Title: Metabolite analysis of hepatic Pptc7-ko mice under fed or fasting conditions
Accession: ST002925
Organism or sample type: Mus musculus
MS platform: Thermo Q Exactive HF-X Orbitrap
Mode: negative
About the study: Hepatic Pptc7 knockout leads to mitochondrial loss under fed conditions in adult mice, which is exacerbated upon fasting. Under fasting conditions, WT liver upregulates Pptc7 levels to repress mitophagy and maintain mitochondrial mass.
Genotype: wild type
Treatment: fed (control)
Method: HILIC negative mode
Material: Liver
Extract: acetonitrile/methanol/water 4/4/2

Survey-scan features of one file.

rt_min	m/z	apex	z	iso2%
0.92	197.0313	6.3e5	-	-
0.93	148.9057	2.4e6	-	-
0.94	231.9432	7.2e5	-	-
0.94	217.8777	5.7e5	-	-
0.95	198.9036	6.0e5	-	-
0.95	437.2402	6.0e5	-	-
0.95	243.8990	5.8e5	-	-
0.95	125.0346	5.8e5	-	-
0.96	360.1298	4.8e6	1	-
0.96	163.0603	4.5e6	1	-
0.96	121.0285	3.3e6	-	-
0.96	134.8937	5.8e5	-	-
0.96	333.1109	2.7e6	1	29
0.96	340.1397	1.7e6	1	-
0.96	308.0115	1.0e6	-	-
0.96	209.9684	1.0e6	-	-
0.96	339.0900	5.9e5	-	-
0.96	125.9898	5.4e5	-	-
0.99	335.0229	3.6e6	1	-
0.99	213.0433	1.1e6	-	-
0.99	156.9626	5.6e5	-	-
1.00	473.3271	2.3e6	1	-
1.00	531.2998	2.3e6	1	-
1.00	405.2643	2.2e6	1	-
1.00	782.4978	8.4e5	-	-
1.00	455.1380	7.2e5	1	-
1.01	217.0171	2.6e6	1	-
1.01	471.3114	1.9e6	1	-
1.01	155.8732	1.1e6	-	-
1.01	283.1184	7.8e5	-	-
1.02	242.1758	3.4e6	-	-
1.02	205.0347	2.6e6	-	-
1.02	243.1023	2.3e6	1	-
1.02	391.2851	6.2e5	-	-
1.03	177.0397	4.0e6	1	-
1.03	114.0187	1.2e6	-	-
1.03	356.1534	7.3e5	-	-
1.03	259.0973	5.6e5	-	-
1.04	135.0442	4.2e6	-	-
1.04	232.9613	1.6e6	-	-
1.04	129.0296	8.0e5	-	-
1.04	137.0347	7.3e5	-	-
1.04	145.0497	6.2e5	-	-
1.04	149.0599	1.6e6	-	-
1.04	87.0077	1.6e6	-	-
1.04	489.3219	1.1e6	1	-
1.04	349.2017	1.1e6	-	-
1.04	236.1323	1.0e6	-	-
1.04	228.1601	7.8e5	-	-
1.04	143.0704	6.7e5	-	-
1.04	173.1175	5.7e5	-	-
1.04	185.1176	5.5e5	-	-
1.05	244.0282	2.5e6	1	-
1.05	494.2582	1.5e6	-	-
1.07	510.2528	3.8e6	1	-
1.07	244.8968	3.1e6	-	-
1.07	233.0121	9.8e5	-	-
1.08	115.0390	3.9e6	1	-
1.08	407.2801	2.3e6	1	-
1.08	356.1032	1.3e6	-	-
1.08	189.0332	1.1e6	-	-
1.08	515.3038	9.6e5	-	-
1.08	288.0216	8.7e5	-	-
1.09	235.9531	3.9e6	-	-
1.09	251.0154	1.2e6	-	-
1.09	243.0442	9.9e5	-	-
1.09	771.5180	7.1e5	1	-
1.09	157.8711	5.9e5	-	-
1.10	153.9807	1.5e6	-	-
1.10	773.5335	1.4e6	1	26
1.10	487.3064	6.7e5	-	-
1.11	747.5182	3.3e6	1	12
1.12	204.9806	9.6e5	-	-
1.12	94.9796	3.8e6	-	-
1.12	241.0826	3.3e6	1	-
1.12	745.5028	2.1e6	1	-
1.13	304.0784	2.2e6	1	-
1.13	268.0308	1.2e6	-	-
1.13	140.9073	8.9e5	-	-
1.13	503.2680	7.9e5	-	-
1.13	166.0501	6.1e5	-	-
1.14	164.0378	3.8e6	1	-
1.14	134.8641	1.2e6	-	-
1.14	103.9557	9.9e5	-	-
1.14	301.1039	9.5e5	-	-
1.14	210.9311	6.4e5	-	-
1.14	186.1129	6.0e5	-	-
1.15	125.8992	3.1e6	-	-
1.15	132.8669	1.8e6	-	-
1.15	148.9056	1.7e6	-	-
1.15	102.0186	8.8e5	-	-
1.16	131.0704	2.3e6	-	-
1.16	105.9539	5.6e5	-	-
1.17	248.0786	2.4e6	1	-
1.17	308.0999	1.7e6	-	-
1.17	171.0113	8.7e5	-	-
1.17	198.0236	6.3e5	-	-
1.18	220.0280	5.9e5	-	-
1.19	242.0124	9.4e5	-	-
1.20	167.9309	1.7e6	-	-
1.20	149.9438	1.3e6	-	-
1.20	741.5268	8.0e5	-	-
1.20	311.0744	7.8e5	-	-
1.21	115.0027	2.4e6	-	-
1.21	313.9307	1.3e6	-	-
1.21	127.8963	1.1e6	-	-
1.21	235.9732	1.0e6	-	-
1.21	206.9592	8.7e5	-	-
1.21	594.7874	7.1e5	2	-
1.21	169.9280	5.5e5	-	-
1.22	129.0183	3.5e6	-	-
1.22	147.9456	3.0e6	-	-
1.22	218.9964	1.9e6	-	-
1.22	214.8321	6.2e5	-	-
1.23	130.9302	1.7e6	-	-
1.23	132.9284	8.6e5	-	-
1.24	212.8341	6.0e5	-	-
1.25	203.8683	6.0e5	-	-
1.26	148.9057	1.7e6	-	-
1.27	126.9041	4.8e6	-	-
1.27	215.8371	9.2e5	-	-
1.27	337.0385	8.2e5	-	-
1.29	203.0013	6.4e5	-	-
1.29	211.0212	6.4e5	-	-
1.30	208.8558	1.3e6	-	-
1.30	95.9335	1.2e6	-	-
1.30	199.8900	9.7e5	-	-
1.30	210.8535	8.7e5	-	-
1.31	195.9349	1.3e6	-	-
1.31	91.0291	1.3e6	-	-
1.32	85.0033	2.2e6	-	-
1.32	111.9564	7.4e5	-	-
1.33	84.9502	3.4e6	-	-
1.33	115.0390	3.2e6	-	-
1.35	135.9700	2.9e6	-	-
1.35	95.9512	8.3e5	-	-
1.36	195.9527	8.4e5	-	-
1.36	209.0449	6.0e5	-	-
1.37	115.0390	3.4e6	-	-
1.37	245.1179	8.3e5	-	-
1.37	534.8202	6.6e5	-	-
1.37	111.9742	5.4e5	-	-
1.37	91.0291	1.1e6	-	-
1.38	84.9501	3.4e6	-	-
1.38	99.0077	2.1e6	-	-
1.40	619.2886	2.6e6	1	-
1.40	136.9903	2.0e6	-	-
1.40	594.2717	1.8e6	-	-
1.40	414.8868	1.6e6	-	-
1.40	516.8097	8.5e5	-	-
1.41	119.9750	1.8e6	-	-
1.41	296.9795	1.3e6	-	-
1.41	79.9563	1.3e6	-	-
1.41	234.9570	6.3e5	-	-
1.42	96.9590	9.9e5	-	-
1.43	232.9612	4.7e6	-	-
1.44	211.8016	1.6e6	-	-
1.44	194.0121	1.5e6	-	-
1.44	294.0052	1.3e6	-	-
1.44	217.8776	9.1e5	-	-
1.44	146.8494	8.8e5	-	-
1.44	513.5276	8.6e5	-	-
1.44	154.8757	8.5e5	-	-
1.44	511.5160	8.0e5	-	-
1.44	499.0008	7.3e5	-	-
1.44	232.6938	6.6e5	-	-
1.44	155.1243	6.2e5	-	-
1.44	515.0298	5.9e5	-	-
1.44	188.0709	5.7e5	-	-
1.44	158.9382	1.7e6	-	-
1.44	80.9641	1.4e6	-	-
1.45	115.0390	4.6e6	-	-
1.45	227.9966	6.0e5	-	-
1.46	135.9700	3.1e6	-	-
1.49	175.0174	9.7e5	-	-
1.50	580.2924	3.4e6	1	-
1.50	447.1340	1.2e6	1	-
1.50	371.8680	1.0e6	-	-
1.50	497.5684	9.6e5	-	-
1.50	430.8351	9.3e5	1	-
1.50	605.4054	8.0e5	1	-
1.50	352.8574	7.8e5	-	-
1.50	287.0881	1.1e6	-	-
1.51	159.0289	5.5e5	-	-
1.52	150.0220	3.1e6	-	-
1.53	101.0233	1.9e6	-	-
1.53	177.0331	1.5e6	-	-
1.54	200.9890	8.9e5	-	-
1.56	501.2883	1.5e6	1	-
1.56	337.0384	1.2e6	-	-
1.56	147.0790	5.5e5	-	-
1.59	221.8740	8.9e5	-	-
1.60	245.8943	7.7e5	-	-
1.60	332.8949	5.7e5	-	-
1.61	161.9127	2.8e6	-	-
1.61	162.9389	2.5e6	-	-
1.61	150.9200	1.2e6	-	-
1.61	152.9182	6.7e5	-	-
1.61	250.8913	5.7e5	-	-
1.61	290.0627	3.5e6	1	-
1.61	231.9430	2.9e6	-	-
1.61	583.2668	2.8e6	1	-
1.61	212.9082	2.5e6	-	-
1.61	316.9208	1.9e6	-	-
1.61	401.8981	1.6e6	-	-
1.61	209.9484	1.5e6	1	14
1.61	243.8989	1.3e6	-	-
1.61	248.8932	1.3e6	-	-
1.61	124.9829	1.0e6	-	-
1.61	597.2467	9.1e5	1	-
1.61	134.8936	9.1e5	-	-
1.61	176.9233	8.9e5	-	-
1.61	668.2443	7.2e5	1	-
1.61	502.8498	6.0e5	-	-
1.61	223.8718	5.7e5	-	-
1.62	599.2626	2.1e6	1	-
1.62	198.9035	1.5e6	-	-
1.62	214.9064	1.0e6	-	-
1.62	417.8730	1.0e6	-	-
1.62	486.8760	7.8e5	-	-
1.62	147.9620	7.0e5	-	-
1.62	159.9644	5.4e5	-	-
1.63	185.8891	8.0e5	-	-
1.63	317.9018	7.9e5	-	-
1.64	146.8494	9.0e5	-	-
1.64	147.0791	6.8e5	-	-
1.64	497.5677	6.4e5	-	-
1.65	194.0485	1.0e6	-	-
1.65	286.0413	7.1e5	-	-
1.65	499.0022	6.0e5	-	-
1.66	484.2733	6.1e5	-	-
1.67	227.0668	3.1e6	-	-
1.67	213.1126	8.6e5	-	-
1.68	84.9501	4.0e6	-	-
1.68	129.0183	2.2e6	-	-
1.68	175.0239	1.5e6	-	-
1.68	151.0061	9.7e5	-	-
1.68	245.1178	8.8e5	-	-
1.68	225.9666	8.4e5	-	-
1.68	207.0503	7.2e5	-	-
1.69	131.0703	1.9e6	-	-
1.69	232.9610	6.3e5	-	-
1.70	227.9966	1.2e6	-	-
1.70	173.9489	5.9e5	-	-
1.71	101.0233	3.6e6	-	-
1.71	494.2581	8.5e5	-	-
1.72	377.0908	1.2e6	1	-
1.72	216.9663	6.0e5	-	-
1.73	239.9967	2.6e6	1	-
1.73	208.0465	1.2e6	-	-
1.73	142.9634	1.1e6	-	-
1.75	116.9334	4.7e6	-	-
1.75	407.2799	3.4e6	1	-
1.75	503.2677	1.6e6	1	-
1.76	140.9073	6.1e5	-	-
1.76	155.1243	5.4e5	-	-
1.78	337.0384	1.8e6	-	-
1.79	206.0122	8.4e5	-	-
1.80	91.0291	1.1e6	-	-
1.82	80.9641	1.5e6	-	-
1.82	157.9619	1.4e6	-	-
1.82	241.9406	8.8e5	-	-
1.83	79.9563	1.3e6	-	-
1.85	72.9920	1.9e6	-	-
1.86	119.9750	3.2e6	-	-
1.86	100.0029	6.1e5	-	-
1.87	220.9755	1.1e6	-	-
1.87	367.0852	1.0e6	-	-
1.88	204.9806	1.2e6	-	-
1.88	265.1476	5.8e5	-	-
1.89	85.0033	2.1e6	-	-
1.89	91.0291	1.2e6	-	-
1.89	518.2864	7.5e5	-	-
1.89	514.5046	6.0e5	-	-
1.91	200.0016	3.1e6	-	-
1.92	188.0709	1.3e6	-	-
1.92	131.0703	4.2e6	-	-
1.92	145.0497	1.5e6	-	-
1.92	595.2899	5.5e5	-	-
1.93	517.2840	3.7e6	-	-
1.93	143.0704	9.4e5	-	-
1.94	514.4972	8.3e5	1	-
1.95	180.0328	3.9e6	-	-
1.95	211.0470	5.9e5	-	-
1.96	124.0063	3.7e6	-	-
1.96	514.0819	6.0e5	-	-
1.96	159.1018	5.9e5	-	-
1.97	102.0267	6.9e5	-	-
1.98	208.0643	3.6e6	-	-
1.99	513.5297	1.8e6	1	-
1.99	515.0278	9.6e5	1	-
1.99	487.3056	9.3e5	1	-
1.99	500.2682	7.5e5	-	-
2.00	151.0603	1.2e6	-	-
2.00	209.0449	7.4e5	-	-
2.01	85.0033	2.0e6	-	-
2.01	78.9178	5.8e5	-	-
2.02	197.0421	1.5e6	-	-
2.03	137.9856	2.5e6	-	-
2.03	80.9157	6.7e5	-	-
2.04	129.0183	2.8e6	-	-
2.04	555.2722	3.0e6	-	-
2.04	363.2174	6.3e5	-	-
2.04	345.1701	5.7e5	-	-
2.05	207.0504	6.8e5	-	-
2.05	509.2888	6.7e5	-	-
2.07	556.2760	9.4e5	-	-
2.08	530.2789	2.1e6	1	-
2.08	349.2017	2.0e6	-	-
2.08	857.5182	1.2e6	-	-
2.08	515.0529	7.9e5	-	-
2.08	507.2721	7.5e5	1	-
2.08	501.3217	7.1e5	-	-
2.08	861.5483	6.1e5	1	-
2.08	150.0009	6.0e5	-	-
2.08	859.5316	6.0e5	1	-
2.09	129.0547	4.5e6	1	-
2.09	471.3115	1.7e6	1	-
2.09	91.0291	1.1e6	-	-
2.09	226.1443	5.4e5	-	-
2.11	407.2801	4.5e6	1	-
2.11	883.5335	7.6e5	-	-
2.12	503.2680	2.0e6	1	-
2.12	154.8759	8.1e5	-	-
2.12	501.2519	7.5e5	-	-
2.16	84.9501	3.8e6	-	-
2.17	117.9276	2.4e6	-	-
2.17	85.0033	2.3e6	-	-
2.17	91.0291	1.0e6	-	-
2.19	647.3429	7.0e5	-	-
2.19	113.0234	7.9e5	-	-
2.20	71.0127	1.4e6	-	-
2.20	134.8936	1.0e6	-	-
2.20	83.0240	8.7e5	-	-
2.20	194.9052	7.4e5	-	-
2.20	157.0860	5.9e5	-	-
2.21	84.9501	4.2e6	-	-
2.21	119.9750	3.7e6	-	-
2.21	361.2017	2.7e6	1	-
2.21	208.9339	2.1e6	-	-
2.21	114.9331	1.1e6	-	-
2.21	130.9563	1.0e6	-	-
2.21	128.0165	9.9e5	-	-
2.21	186.1128	8.9e5	-	-
2.21	281.0887	8.5e5	-	-
2.21	196.0643	8.4e5	-	-
2.21	129.0911	7.4e5	-	-
2.21	76.9689	6.3e5	-	-
2.21	550.7694	6.0e5	-	-
2.21	471.8273	5.8e5	-	-
2.22	206.0816	3.1e6	1	-
2.22	599.3198	2.4e6	1	-
2.22	351.2195	2.2e6	-	-
2.22	111.0077	1.8e6	-	-
2.22	227.0224	1.5e6	-	-
2.22	214.9135	1.3e6	-	-
2.22	440.1051	1.0e6	-	-
2.22	463.9995	1.0e6	-	-
2.22	139.0061	1.0e6	-	-
2.22	204.0659	9.4e5	-	-
2.22	208.0722	8.5e5	-	-
2.22	541.9778	8.4e5	-	-
2.22	723.4787	8.0e5	2	-
2.22	233.1522	7.8e5	-	-
2.22	741.5267	7.4e5	-	-
2.22	858.5219	6.8e5	-	-
2.22	118.9259	6.2e5	-	-
2.22	171.1382	6.2e5	-	-
2.22	253.2170	6.1e5	-	-
2.22	241.2168	5.6e5	-	-
2.23	482.0105	4.2e6	1	11
2.23	309.0950	3.7e6	1	-
2.23	352.8575	2.9e6	1	18
2.23	494.8277	2.9e6	1	23
2.23	274.8798	2.7e6	-	-
2.23	326.0559	2.4e6	-	-
2.23	512.8379	2.3e6	1	29
2.23	199.1697	2.3e6	1	-
2.23	392.8505	2.2e6	1	-
2.23	275.9301	2.2e6	-	-
2.23	222.0259	2.1e6	1	-
2.23	379.2516	1.7e6	1	-
2.23	714.5079	1.6e6	1	28
2.23	101.0597	1.6e6	-	-
2.23	365.2329	1.4e6	1	-
2.23	533.1861	1.4e6	1	-
2.23	313.8975	1.3e6	-	-
2.23	145.0133	1.3e6	-	-
2.23	379.2125	1.3e6	-	-
2.23	232.6943	1.0e6	-	-
2.23	571.2888	8.9e5	-	-
2.23	508.8126	8.3e5	1	37
2.23	196.9017	7.8e5	-	-
2.23	429.1973	7.8e5	-	-
2.23	632.7705	7.8e5	1	-
2.23	522.3293	7.6e5	-	-
2.23	528.2634	7.5e5	-	-
2.23	621.4004	7.4e5	1	-
2.23	200.1284	6.7e5	-	-
2.23	393.2646	6.5e5	-	-
